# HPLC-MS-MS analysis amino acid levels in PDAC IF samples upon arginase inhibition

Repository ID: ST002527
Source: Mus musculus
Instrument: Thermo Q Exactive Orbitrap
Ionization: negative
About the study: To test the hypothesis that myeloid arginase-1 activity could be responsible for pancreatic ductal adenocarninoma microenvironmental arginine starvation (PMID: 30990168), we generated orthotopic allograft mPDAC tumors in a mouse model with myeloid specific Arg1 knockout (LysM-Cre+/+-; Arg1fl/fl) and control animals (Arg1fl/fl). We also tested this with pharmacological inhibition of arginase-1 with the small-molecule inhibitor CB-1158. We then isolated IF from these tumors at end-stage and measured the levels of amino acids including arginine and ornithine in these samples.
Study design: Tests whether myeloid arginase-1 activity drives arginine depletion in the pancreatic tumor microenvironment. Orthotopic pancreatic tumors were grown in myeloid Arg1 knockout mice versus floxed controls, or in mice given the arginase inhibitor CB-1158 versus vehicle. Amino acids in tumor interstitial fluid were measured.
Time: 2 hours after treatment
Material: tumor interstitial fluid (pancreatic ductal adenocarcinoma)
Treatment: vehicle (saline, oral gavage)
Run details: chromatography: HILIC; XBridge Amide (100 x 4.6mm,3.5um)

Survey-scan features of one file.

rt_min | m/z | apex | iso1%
3.28 | 180.840 | 4.2e4 | -
3.28 | 339.180 | 4.0e4 | -
3.28 | 138.890 | 3.3e4 | -
3.30 | 195.811 | 2.6e5 | -
3.30 | 98.949 | 2.3e5 | -
3.30 | 259.099 | 2.3e5 | -
3.30 | 105.989 | 1.2e5 | -
3.30 | 164.840 | 1.1e5 | -
3.30 | 325.201 | 1.1e5 | -
3.30 | 332.174 | 1.0e5 | -
3.30 | 275.005 | 6.8e4 | -
3.30 | 431.227 | 6.7e4 | -
3.30 | 176.844 | 6.5e4 | -
3.30 | 266.997 | 5.2e4 | -
3.30 | 160.842 | 5.2e4 | -
3.30 | 162.839 | 5.0e4 | -
3.30 | 96.959 | 2.9e4 | -
3.32 | 197.808 | 3.1e5 | -
3.32 | 443.247 | 2.4e5 | -
3.32 | 160.935 | 1.7e5 | -
3.32 | 423.163 | 1.5e5 | -
3.35 | 163.840 | 1.8e5 | -
3.35 | 401.327 | 1.3e5 | -
3.37 | 459.371 | 3.2e5 | -
3.37 | 477.373 | 3.1e5 | -
3.37 | 172.958 | 2.9e5 | -
3.39 | 393.257 | 7.6e5 | -
3.39 | 279.164 | 7.4e5 | -
3.39 | 233.155 | 3.7e5 | -
3.39 | 339.978 | 3.5e5 | -
3.39 | 165.837 | 2.6e5 | -
3.39 | 249.150 | 2.6e5 | -
3.39 | 263.129 | 2.4e5 | -
3.39 | 61.017 | 2.0e5 | -
3.39 | 333.153 | 1.9e5 | -
3.39 | 291.164 | 1.7e5 | -
3.42 | 461.348 | 5.4e5 | -
3.42 | 337.184 | 5.3e5 | -
3.42 | 183.011 | 4.7e5 | -
3.42 | 307.195 | 4.7e5 | -
3.42 | 441.251 | 4.4e5 | -
3.42 | 104.458 | 4.4e5 | -
3.42 | 381.232 | 3.7e5 | -
3.42 | 157.124 | 3.3e5 | -
3.42 | 323.190 | 3.2e5 | -
3.42 | 393.566 | 2.8e5 | -
3.42 | 393.069 | 2.7e5 | -
3.42 | 349.002 | 2.5e5 | -
3.42 | 79.955 | 2.2e5 | -
3.44 | 60.016 | 7.1e5 | -
3.44 | 283.137 | 6.8e5 | -
3.44 | 104.583 | 6.8e5 | -
3.44 | 418.215 | 6.7e5 | -
3.44 | 390.240 | 4.9e5 | -
3.44 | 252.074 | 4.3e5 | -
3.44 | 447.334 | 4.2e5 | -
3.44 | 98.321 | 4.1e5 | -
3.44 | 353.344 | 3.3e5 | -
3.44 | 413.293 | 3.2e5 | -
3.44 | 168.990 | 3.2e5 | -
3.44 | 418.271 | 2.9e5 | -
3.44 | 215.002 | 2.8e5 | -
3.44 | 101.260 | 2.7e5 | -
3.44 | 425.260 | 2.4e5 | -
3.44 | 392.988 | 2.2e5 | -
3.44 | 72.802 | 1.7e5 | -
3.44 | 119.050 | 1.6e5 | -
3.44 | 77.794 | 1.6e5 | -
3.46 | 261.135 | 6.4e5 | -
3.46 | 307.159 | 5.8e5 | -
3.46 | 437.304 | 4.8e5 | -
3.46 | 333.008 | 4.8e5 | -
3.46 | 204.981 | 4.3e5 | -
3.46 | 109.029 | 4.3e5 | -
3.46 | 367.287 | 3.8e5 | -
3.46 | 420.297 | 3.5e5 | -
3.46 | 117.929 | 3.3e5 | -
3.46 | 315.137 | 3.3e5 | -
3.46 | 239.033 | 3.2e5 | -
3.46 | 97.325 | 3.0e5 | -
3.46 | 392.266 | 3.0e5 | -
3.46 | 335.060 | 2.1e5 | -
3.46 | 98.821 | 1.8e5 | -
3.46 | 100.737 | 1.6e5 | -
3.49 | 333.280 | 6.9e5 | -
3.49 | 391.264 | 6.6e5 | -
3.49 | 413.198 | 5.7e5 | -
3.49 | 211.134 | 5.6e5 | -
3.49 | 275.169 | 3.1e5 | -
3.49 | 361.189 | 2.8e5 | -
3.49 | 69.298 | 2.3e5 | -
3.49 | 414.286 | 2.2e5 | -
3.51 | 375.275 | 7.3e5 | -
3.51 | 361.261 | 5.6e5 | -
3.53 | 452.174 | 4.6e5 | -
3.53 | 297.280 | 3.1e5 | -
3.53 | 289.184 | 2.7e5 | -
3.53 | 245.013 | 2.5e5 | -
3.53 | 388.252 | 2.1e5 | -
3.53 | 85.156 | 1.2e5 | -
3.55 | 456.203 | 6.0e5 | -
3.55 | 216.056 | 4.6e5 | -
3.55 | 173.991 | 4.4e5 | -
3.55 | 386.238 | 3.3e5 | -
3.55 | 105.046 | 1.3e5 | -
3.58 | 361.236 | 4.7e5 | -
3.58 | 379.262 | 4.1e5 | -
3.58 | 341.270 | 4.1e5 | -
3.58 | 93.034 | 3.7e5 | -
3.58 | 463.328 | 3.2e5 | -
3.58 | 362.239 | 3.2e5 | -
3.58 | 70.818 | 3.1e5 | -
3.58 | 403.271 | 3.0e5 | -
3.58 | 75.810 | 2.7e5 | -
3.58 | 70.314 | 2.0e5 | -
3.58 | 230.013 | 1.8e5 | -
3.60 | 381.242 | 6.5e5 | -
3.60 | 363.210 | 4.5e5 | -
3.60 | 457.226 | 3.1e5 | -
3.60 | 295.265 | 3.0e5 | -
3.60 | 324.255 | 2.8e5 | -
3.60 | 293.016 | 2.8e5 | -
3.60 | 465.169 | 2.6e5 | -
3.60 | 230.997 | 2.6e5 | -
3.62 | 351.221 | 6.8e5 | -
3.62 | 361.002 | 5.9e5 | -
3.62 | 401.212 | 5.1e5 | -
3.62 | 108.902 | 4.6e5 | -
3.62 | 192.067 | 4.2e5 | -
3.62 | 385.237 | 4.1e5 | -
3.62 | 341.207 | 3.9e5 | -
3.62 | 298.239 | 3.5e5 | -
3.62 | 439.282 | 3.4e5 | -
3.62 | 326.270 | 3.4e5 | -
3.62 | 379.253 | 3.0e5 | -
3.62 | 69.810 | 3.0e5 | -
3.62 | 252.010 | 2.9e5 | -
3.62 | 363.252 | 2.9e5 | -
3.62 | 239.129 | 2.8e5 | -
3.62 | 339.255 | 2.8e5 | -
3.62 | 489.212 | 2.7e5 | -
3.62 | 362.999 | 2.7e5 | -
3.62 | 291.080 | 2.5e5 | -
3.62 | 283.086 | 2.1e5 | -
3.62 | 377.238 | 1.9e5 | -
3.62 | 333.090 | 1.3e5 | -
3.62 | 112.040 | 1.2e5 | -
3.62 | 66.709 | 9.1e4 | -
3.62 | 105.960 | 8.5e4 | -
3.65 | 421.142 | 4.4e5 | -
3.65 | 322.239 | 3.0e5 | -
3.65 | 275.202 | 2.9e5 | -
3.65 | 348.262 | 2.8e5 | -
3.65 | 299.202 | 2.7e5 | -
3.65 | 385.046 | 1.6e5 | -
3.65 | 223.083 | 1.4e5 | -
3.65 | 159.057 | 1.3e5 | -
3.65 | 160.062 | 1.0e5 | -
3.67 | 255.185 | 2.1e5 | -
3.67 | 255.284 | 1.9e5 | -
3.67 | 110.899 | 1.9e5 | -
3.67 | 459.166 | 1.1e5 | -
3.67 | 281.074 | 1.1e5 | -
3.69 | 269.046 | 4.7e5 | -
3.69 | 267.114 | 4.6e5 | -
3.69 | 239.201 | 4.2e5 | -
3.69 | 269.012 | 4.0e5 | -
3.69 | 375.221 | 3.6e5 | -
3.69 | 247.029 | 2.3e5 | -
3.69 | 307.204 | 2.3e5 | -
3.69 | 256.225 | 2.2e5 | -
3.69 | 342.248 | 2.0e5 | -
3.69 | 124.040 | 1.9e5 | -
3.69 | 281.421 | 1.1e5 | -
3.72 | 136.892 | 6.5e5 | -
3.72 | 165.041 | 6.3e5 | -
3.72 | 407.007 | 5.3e5 | -
3.72 | 379.206 | 5.1e5 | -
3.72 | 323.259 | 5.0e5 | -
3.72 | 162.056 | 4.8e5 | -
3.72 | 315.209 | 3.1e5 | -
3.72 | 255.381 | 2.9e5 | -
3.72 | 351.195 | 2.2e5 | -
3.72 | 135.895 | 2.1e5 | -
3.72 | 382.244 | 1.7e5 | -
3.72 | 381.222 | 1.6e5 | -
3.72 | 344.155 | 1.4e5 | -
3.72 | 237.186 | 1.0e5 | -
3.72 | 166.041 | 9.1e4 | -
3.72 | 149.061 | 8.7e4 | -
3.74 | 317.213 | 6.4e5 | 23
3.74 | 265.075 | 6.3e5 | -
3.74 | 164.072 | 6.3e5 | -
3.74 | 188.003 | 6.2e5 | -
3.74 | 247.170 | 5.7e5 | 19
3.74 | 165.019 | 4.5e5 | -
3.74 | 357.202 | 3.7e5 | -
3.74 | 213.186 | 3.1e5 | -
3.74 | 138.020 | 1.9e5 | -
3.74 | 325.275 | 1.8e5 | -
